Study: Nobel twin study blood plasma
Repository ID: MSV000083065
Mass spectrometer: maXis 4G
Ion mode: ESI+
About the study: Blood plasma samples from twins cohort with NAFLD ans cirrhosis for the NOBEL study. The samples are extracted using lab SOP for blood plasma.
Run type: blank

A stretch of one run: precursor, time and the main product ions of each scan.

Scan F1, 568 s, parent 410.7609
101.059: 88
105.000: 114
115.987: 92
121.105: 76
125.000: 82
140.982: 71
149.101: 88
171.014: 84
181.028: 78
181.047: 76
182.061: 108
184.081: 61
185.048: 67
187.029: 71
197.047: 86
201.008: 90
216.980: 65
224.102: 63
228.043: 65
252.055: 67
254.133: 67
267.156: 76
285.167: 65
287.145: 100
303.176: 120
319.195: 186
324.829: 67
337.165: 125
337.204: 1000
338.208: 88
344.163: 65
346.174: 84
355.217: 67
363.246: 120
408.314: 63
409.144: 65

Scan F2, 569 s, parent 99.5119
78.998: 63
83.994: 131
87.924: 109
88.004: 665
89.001: 109
96.008: 131
97.008: 1000
98.007: 87

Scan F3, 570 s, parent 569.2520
86.095: 60
125.002: 151
135.086: 110
151.076: 74
168.032: 60
179.143: 73
218.867: 69
240.068: 71
243.040: 54
279.191: 52
297.130: 52
307.109: 58
315.096: 56
385.258: 74
388.035: 56
392.721: 95
401.305: 71
410.771: 86
422.295: 82
425.793: 84
437.718: 56
439.099: 69
439.274: 95
444.304: 115
445.749: 54
456.819: 60
459.244: 65
478.329: 50
537.991: 63
542.367: 50
544.204: 60
551.450: 52
566.286: 50
566.352: 78
567.210: 80
569.254: 1000

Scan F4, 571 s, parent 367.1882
85.064: 126
99.116: 120
114.994: 219
118.967: 303
143.004: 192
143.019: 114
145.016: 237
146.979: 126
153.020: 237
154.991: 129
170.995: 282
174.991: 192
176.996: 162
183.931: 138
184.038: 153
184.075: 688
184.988: 123
185.012: 156
186.077: 264
187.023: 138
189.040: 141
200.990: 273
239.890: 132
240.156: 150
262.253: 1000
285.136: 324
303.140: 231
303.182: 354
304.189: 240
321.156: 457
323.156: 189
339.166: 934
341.165: 427
344.178: 306
345.177: 129
365.165: 126

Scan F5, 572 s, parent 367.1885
86.099: 222
123.077: 100
124.999: 242
131.001: 117
147.009: 115
150.955: 82
155.011: 93
155.036: 102
156.978: 131
173.006: 171
173.997: 93
174.990: 168
177.003: 122
184.072: 1000
185.075: 151
194.995: 82
195.069: 98
199.025: 122
239.125: 78
241.073: 98
262.253: 537
264.268: 186
265.257: 157
267.266: 98
283.075: 82
285.169: 146
287.132: 113
293.229: 75
303.148: 182
321.158: 173
339.168: 313
340.174: 78
341.169: 120
344.173: 277
345.139: 78
347.093: 84

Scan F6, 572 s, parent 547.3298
184.070: 53
263.045: 464
264.052: 89
281.061: 36
319.109: 489
320.108: 171
375.171: 981
376.176: 192
377.174: 98
431.235: 390
432.236: 106
487.297: 1000
488.302: 297
489.304: 32
506.363: 44
509.282: 97

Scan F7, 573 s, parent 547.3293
165.068: 41
263.046: 694
264.051: 101
319.109: 485
320.111: 68
375.172: 1000
376.177: 213
431.233: 367
432.240: 138
487.298: 985
488.301: 338
489.313: 60
509.279: 84

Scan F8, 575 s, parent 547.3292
165.069: 39
263.046: 536
264.052: 54
319.110: 484
320.110: 95
375.172: 1000
376.174: 240
377.175: 41
431.233: 345
432.236: 77
487.298: 900
488.302: 328
489.303: 34
509.277: 83

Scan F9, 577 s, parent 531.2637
81.071: 83
125.024: 90
131.089: 92
139.004: 92
162.945: 72
191.072: 120
192.020: 85
193.052: 81
263.013: 76
263.047: 266
264.054: 118
307.200: 85
319.108: 356
320.115: 99
337.119: 74
356.799: 113
361.253: 111
362.766: 99
375.171: 300
376.178: 134
420.261: 90
431.241: 261
432.231: 125
437.218: 99
440.718: 120
467.781: 120
476.362: 74
487.301: 340
488.309: 90
489.301: 72
492.972: 111
498.232: 88
502.330: 252
505.296: 81
521.277: 88
531.263: 1000

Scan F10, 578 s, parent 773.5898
86.095: 46
125.002: 50
146.981: 31
184.073: 1000
185.076: 118
769.602: 67
770.581: 37
773.581: 63

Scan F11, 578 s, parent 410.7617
82.068: 59
86.095: 261
125.000: 61
163.018: 210
165.020: 116
181.025: 61
184.072: 174
199.074: 113
201.082: 88
209.005: 59
215.069: 61
216.966: 69
233.213: 59
242.094: 71
272.989: 59
280.150: 67
314.216: 76
317.213: 65
319.193: 315
328.020: 71
332.853: 59
337.206: 1000
338.210: 395
339.213: 63
341.189: 80
342.150: 86
345.216: 67
351.228: 71
355.210: 113
362.261: 71
371.449: 78
391.165: 61
399.757: 63
400.780: 88
401.930: 65
403.302: 71

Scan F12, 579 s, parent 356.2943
77.006: 330
102.063: 538
111.965: 425
115.948: 406
117.075: 283
120.004: 283
126.002: 406
135.158: 349
139.009: 302
141.104: 283
184.076: 1000
192.876: 226
196.938: 311
209.074: 264
229.109: 198
236.223: 311
244.076: 226
262.253: 274
262.284: 264
263.247: 321
263.937: 217
265.099: 189
266.097: 208
271.086: 245
296.277: 406
302.124: 415
302.992: 425
303.083: 321
303.135: 387
315.287: 245
319.194: 283
331.302: 764
332.291: 330
338.355: 330
343.110: 245
354.302: 245

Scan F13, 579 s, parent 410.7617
81.068: 109
86.100: 104
86.936: 85
91.954: 96
121.057: 104
124.999: 248
131.051: 99
133.105: 91
163.013: 91
166.059: 125
184.076: 99
201.975: 120
202.071: 93
240.037: 107
242.783: 85
242.951: 91
257.007: 123
264.264: 101
282.037: 123
288.697: 157
319.195: 339
320.204: 131
337.205: 1000
338.210: 240
339.214: 155
341.198: 115
351.184: 91
353.200: 93
355.209: 179
356.215: 99
369.205: 96
384.280: 88
393.265: 131
394.264: 173
404.940: 93
409.182: 139

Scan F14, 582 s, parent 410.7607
82.947: 56
86.095: 377
93.070: 67
108.931: 58
110.976: 56
118.918: 60
124.999: 100
137.025: 67
177.023: 56
177.091: 56
181.024: 56
184.075: 183
198.986: 72
209.080: 65
247.168: 67
249.831: 62
263.039: 58
280.131: 93
282.151: 58
319.192: 188
320.198: 146
337.205: 1000
338.213: 155
345.214: 93
355.214: 336
371.271: 164
372.200: 92
380.270: 69
381.260: 58
384.276: 97
387.215: 63
393.271: 58
393.774: 70
400.200: 58
407.249: 83
410.761: 60

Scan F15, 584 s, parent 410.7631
86.097: 132
123.043: 70
126.000: 68
148.123: 60
154.941: 111
154.962: 80
161.101: 99
163.017: 181
172.073: 78
178.978: 62
180.989: 58
184.071: 122
191.061: 70
197.028: 78
210.874: 66
221.083: 91
248.990: 85
264.274: 95
269.084: 76
271.140: 85
271.853: 60
315.006: 60
319.196: 235
320.214: 99
331.212: 64
337.202: 1000
338.126: 70
338.203: 229
339.224: 105
340.966: 66
355.228: 93
363.216: 64
371.269: 173
380.266: 68
381.250: 95
403.308: 87

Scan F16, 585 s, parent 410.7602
86.095: 139
102.090: 116
125.000: 97
139.001: 76
152.979: 81
161.015: 116
162.950: 111
168.958: 67
178.092: 97
178.979: 111
189.088: 88
190.992: 79
218.187: 67
222.027: 83
265.109: 132
266.276: 76
304.186: 90
319.150: 100
319.195: 667
325.126: 74
331.299: 100
337.206: 1000
338.212: 224
341.182: 116
346.154: 95
355.218: 164
356.218: 151
361.212: 79
363.227: 72
371.261: 308
373.757: 81
380.267: 171
382.766: 81
384.785: 120
389.276: 88
392.279: 90

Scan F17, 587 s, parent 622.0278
95.085: 26
124.045: 29
163.018: 33
163.054: 26
183.954: 32
184.961: 22
195.905: 25
207.935: 23
212.923: 53
228.932: 30
229.917: 31
266.944: 35
281.139: 24
283.128: 24
287.044: 26
287.957: 34
289.944: 93
290.930: 35
293.138: 23
302.160: 22
313.951: 25
331.837: 26
333.363: 23
350.977: 23
353.277: 29
386.847: 31
418.213: 39
455.992: 31
467.774: 29
475.989: 43
477.964: 23
510.168: 26
540.006: 128
541.025: 26
602.257: 28
622.030: 1000

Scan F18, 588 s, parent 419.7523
123.046: 262
124.998: 208
140.067: 214
156.978: 208
159.008: 292
162.945: 220
163.159: 250
165.020: 500
174.988: 542
184.076: 1000
189.036: 208
190.903: 238
197.049: 298
198.072: 208
198.995: 244
203.017: 232
207.073: 315
213.012: 440
226.050: 327
227.049: 262
229.236: 339
253.030: 244
253.070: 232
257.068: 208
292.175: 274
334.170: 268
337.168: 500
341.230: 232
343.200: 268
352.174: 262
358.693: 232
372.244: 238
385.228: 322
389.766: 363
393.193: 208
410.756: 214

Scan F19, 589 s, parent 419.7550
77.039: 312
85.104: 680
116.075: 402
143.003: 500
162.945: 361
164.014: 459
170.995: 344
172.982: 369
174.987: 533
184.077: 1000
185.008: 434
195.031: 328
203.002: 434
211.027: 320
223.104: 385
224.055: 320
227.043: 459
235.017: 320
235.095: 344
244.064: 344
261.230: 517
266.822: 410
323.694: 353
333.157: 418
334.174: 451
335.171: 320
337.162: 336
338.160: 434
341.159: 320
350.168: 402
363.202: 394
380.273: 500
398.288: 328
408.295: 369
412.124: 402
417.296: 426

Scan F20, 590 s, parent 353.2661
81.070: 64
83.085: 34
85.100: 37
93.066: 36
96.088: 52
157.896: 59
164.158: 33
181.047: 31
184.074: 1000
201.026: 41
218.863: 43
236.245: 53
237.249: 36
251.161: 34
256.266: 44
262.988: 47
264.227: 98
264.268: 533
265.229: 33
265.278: 67
284.281: 59
306.863: 52
311.906: 52
313.295: 126
313.324: 41
330.252: 33
331.248: 59
331.294: 39
332.309: 31
335.215: 33
336.301: 36
343.288: 70
351.167: 52
353.267: 924

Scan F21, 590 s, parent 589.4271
95.085: 43
118.085: 45
162.946: 37
166.056: 37
172.992: 37
184.072: 81
184.958: 40
186.944: 47
192.033: 44
213.043: 35
228.104: 51
249.136: 52
250.122: 40
307.180: 37
321.247: 35
329.198: 35
337.203: 40
359.164: 37
367.189: 41
383.910: 38
387.055: 40
391.240: 45
392.056: 41
400.249: 38
420.730: 41
489.717: 46
499.716: 41
502.332: 54
511.227: 38
514.128: 46
515.139: 41
531.252: 40
555.800: 61
565.999: 41
587.465: 39
589.432: 1000

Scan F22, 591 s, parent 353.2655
85.101: 46
95.085: 72
98.983: 46
121.102: 133
125.005: 114
132.088: 63
139.143: 77
141.062: 40
154.958: 39
163.115: 51
184.074: 1000
195.858: 51
221.152: 60
234.824: 60
236.233: 104
239.228: 60
256.269: 53
264.271: 195
265.271: 144
295.191: 44
295.288: 118
302.128: 53
304.195: 58
313.251: 56
313.295: 49
318.755: 40
319.032: 42
325.145: 56
331.304: 174
332.312: 114
346.193: 58
349.312: 60
350.949: 42
351.207: 60
351.255: 54
353.263: 788

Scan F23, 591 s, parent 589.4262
101.070: 63
103.053: 61
115.964: 59
132.996: 61
133.098: 48
164.837: 73
184.073: 227
186.015: 54
195.063: 63
197.010: 50
226.047: 50
230.976: 54
237.084: 48
255.044: 59
283.092: 54
286.833: 88
291.711: 59
306.925: 59
337.219: 79
347.208: 84
349.132: 55
356.218: 52
365.172: 113
380.196: 79
402.750: 61
415.253: 68
423.768: 50
426.042: 98
445.373: 59
465.232: 52
485.111: 50
502.323: 120
505.148: 50
573.498: 50
578.253: 72
589.426: 1000

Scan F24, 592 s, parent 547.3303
115.962: 38
167.108: 33
184.072: 62
263.047: 247
264.046: 47
293.156: 35
296.911: 33
309.729: 47
319.105: 232
320.118: 70
348.771: 33
353.278: 43
375.174: 536
376.177: 147
384.272: 33
393.270: 43
431.239: 438
432.228: 54
487.299: 1000
487.388: 31
488.304: 463
489.308: 78
509.275: 82
545.404: 729
547.327: 42

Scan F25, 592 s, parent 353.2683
82.052: 60
82.067: 78
85.100: 60
95.016: 68
108.053: 72
112.122: 74
113.078: 78
121.063: 74
124.996: 176
155.972: 100
179.103: 84
184.072: 1000
185.079: 134
189.976: 66
197.072: 98
203.142: 64
213.199: 60
231.146: 62
233.068: 74
236.239: 84
239.198: 94
245.869: 82
247.214: 60
262.249: 78
264.269: 289
265.272: 162
266.273: 66
311.082: 80
313.292: 86
315.247: 66
328.254: 82
331.314: 78
332.292: 92
343.286: 110
349.315: 110
353.266: 349

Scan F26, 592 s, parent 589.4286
81.070: 63
104.106: 65
115.963: 60
162.944: 92
165.023: 51
181.086: 82
184.077: 85
189.968: 92
212.035: 94
236.981: 58
237.055: 78
248.814: 56
249.954: 69
257.099: 60
288.141: 72
328.794: 54
335.187: 69
345.205: 100
361.145: 62
361.244: 62
374.102: 53
389.295: 53
418.281: 74
425.741: 65
426.280: 87
426.759: 87
431.796: 63
455.177: 54
478.320: 67
502.281: 58
502.319: 134
515.244: 54
546.043: 54
556.780: 100
587.311: 65
589.425: 1000

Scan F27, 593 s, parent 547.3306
115.966: 69
125.000: 49
148.825: 65
149.985: 48
155.068: 45
182.070: 53
183.080: 52
184.079: 44
194.992: 44
213.066: 44
237.105: 57
254.157: 67
263.044: 362
269.129: 45
319.111: 380
320.118: 58
373.059: 44
375.175: 1000
375.223: 48
376.176: 205
377.186: 82
387.136: 54
389.221: 52
429.348: 49
431.230: 263
432.243: 212
466.735: 48
487.298: 576
488.132: 45
488.298: 121
489.301: 65
509.273: 130
512.551: 54
524.433: 67
527.971: 50
545.406: 948

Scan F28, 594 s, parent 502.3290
81.070: 495
91.050: 341
114.062: 439
118.920: 253
133.084: 374
134.981: 330
164.020: 297
168.039: 297
180.956: 308
185.910: 363
193.089: 363
207.060: 308
222.965: 363
223.167: 275
273.925: 286
287.080: 286
305.161: 319
308.955: 527
309.154: 374
326.094: 385
332.994: 407
333.028: 319
339.027: 429
341.087: 352
375.182: 363
389.275: 483
413.933: 330
431.229: 396
436.761: 341
448.652: 374
457.820: 572
485.350: 352
486.351: 264
487.295: 1000
499.101: 363
502.328: 594

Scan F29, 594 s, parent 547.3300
124.062: 64
181.048: 65
183.064: 56
184.071: 127
202.846: 75
242.993: 60
263.044: 388
267.164: 62
293.245: 57
294.163: 78
317.205: 62
319.110: 337
320.114: 342
337.208: 72
339.175: 89
344.300: 57
355.966: 68
356.759: 64
374.244: 59
375.095: 57
375.172: 815
375.264: 70
375.772: 87
376.176: 199
395.189: 81
431.237: 356
432.242: 70
487.245: 79
487.298: 1000
488.297: 181
489.305: 81
503.183: 73
509.277: 73
537.000: 122
544.911: 60
545.400: 822

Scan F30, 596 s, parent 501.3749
95.049: 55
104.105: 70
136.930: 36
137.134: 38
158.994: 56
163.012: 63
183.028: 36
184.077: 77
186.898: 48
222.033: 55
227.110: 44
249.218: 51
249.259: 70
251.149: 44
263.062: 56
264.270: 99
276.157: 68
321.314: 55
323.220: 56
324.055: 60
333.911: 56
346.189: 53
359.262: 99
361.811: 38
367.980: 43
375.235: 85
377.189: 90
394.220: 48
409.095: 39
421.761: 65
431.077: 49
431.272: 67
431.345: 53
465.251: 85
481.233: 55
501.372: 1000

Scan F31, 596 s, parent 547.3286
133.078: 61
134.998: 59
153.090: 63
175.084: 53
184.070: 89
185.073: 83
186.033: 54
235.106: 83
263.047: 352
264.054: 48
281.044: 58
319.052: 53
319.103: 335
320.081: 53
320.107: 56
331.297: 48
332.146: 53
334.185: 58
367.787: 46
375.170: 482
376.174: 92
377.188: 139
380.255: 53
393.186: 87
418.754: 51
428.808: 49
431.235: 236
432.240: 172
471.287: 69
477.213: 48
487.155: 51
487.298: 1000
488.294: 177
489.300: 101
536.997: 132
545.411: 513

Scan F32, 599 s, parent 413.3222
86.068: 79
86.095: 83
110.033: 81
116.065: 100
117.070: 81
147.009: 71
152.974: 110
162.947: 156
162.973: 89
167.065: 81
169.092: 71
184.059: 71
185.009: 83
198.968: 79
201.051: 79
216.982: 73
229.049: 73
271.110: 71
271.156: 85
273.988: 71
283.117: 114
294.210: 77
319.194: 382
331.215: 71
331.304: 98
337.164: 89
337.206: 826
338.199: 261
355.217: 98
362.772: 68
370.829: 73
380.267: 71
404.258: 73
407.344: 75
410.765: 93
413.323: 1000

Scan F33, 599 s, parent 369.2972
77.004: 74
94.004: 102
95.011: 61
109.099: 66
123.037: 115
134.973: 39
151.106: 55
155.070: 47
185.072: 135
209.077: 45
213.040: 64
215.102: 64
262.245: 41
268.973: 45
284.807: 61
289.024: 59
302.946: 25
303.766: 41
307.146: 57
311.278: 70
331.251: 53
339.229: 115
351.327: 62
354.973: 33
355.077: 39
369.295: 1000

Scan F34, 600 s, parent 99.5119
78.998: 123
80.932: 87
81.960: 87
88.004: 271
89.001: 248
97.010: 1000
98.009: 165

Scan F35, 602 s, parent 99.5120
83.998: 49
87.005: 80
88.004: 281
89.002: 58
97.009: 1000
98.002: 59

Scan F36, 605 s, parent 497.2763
101.058: 84
109.058: 112
141.088: 98
153.017: 132
153.120: 132
160.911: 142
168.926: 115
169.080: 84
184.071: 250
185.075: 145
211.966: 108
215.010: 95
221.131: 95
223.050: 101
233.148: 118
249.150: 81
251.129: 118
253.108: 95
255.999: 95
295.974: 105
319.190: 101
322.036: 91
341.847: 118
347.179: 122
355.338: 101
359.211: 149
369.187: 149
370.750: 122
423.794: 91
436.765: 105
441.205: 328
469.836: 112
478.318: 125
481.322: 139
493.428: 84
497.276: 1000

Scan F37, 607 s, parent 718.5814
125.003: 54
184.072: 1000
185.075: 94

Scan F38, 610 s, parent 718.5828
124.998: 60
184.072: 1000
185.075: 128
186.079: 31
718.576: 128

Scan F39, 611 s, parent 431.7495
139.110: 309
165.973: 309
169.987: 268
174.987: 309
184.074: 1000
185.001: 293
186.996: 569
191.012: 268
202.022: 276
202.994: 415
211.019: 252
217.047: 285
225.076: 301
230.035: 317
236.973: 276
237.044: 626
239.023: 268
240.061: 333
265.259: 293
286.107: 285
290.080: 301
308.126: 342
312.958: 398
322.158: 276
323.991: 276
328.172: 276
343.692: 382
348.177: 276
382.163: 276
384.283: 260
390.830: 390
399.260: 301
401.787: 285
413.811: 260
417.373: 350
421.260: 260

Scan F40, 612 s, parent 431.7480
86.097: 604
88.102: 156
93.072: 131
97.104: 141
99.039: 152
125.001: 141
154.966: 127
163.017: 152
164.997: 138
165.020: 170
166.062: 163
167.004: 233
170.996: 233
172.987: 184
173.009: 134
184.074: 1000
185.077: 247
189.004: 163
194.014: 141
205.015: 141
218.024: 212
219.071: 180
227.012: 120
229.026: 134
237.113: 127
243.977: 201
253.112: 134
277.058: 201
283.054: 205
314.779: 124
335.195: 148
338.214: 124
347.255: 124
383.172: 226
417.784: 152
419.259: 148
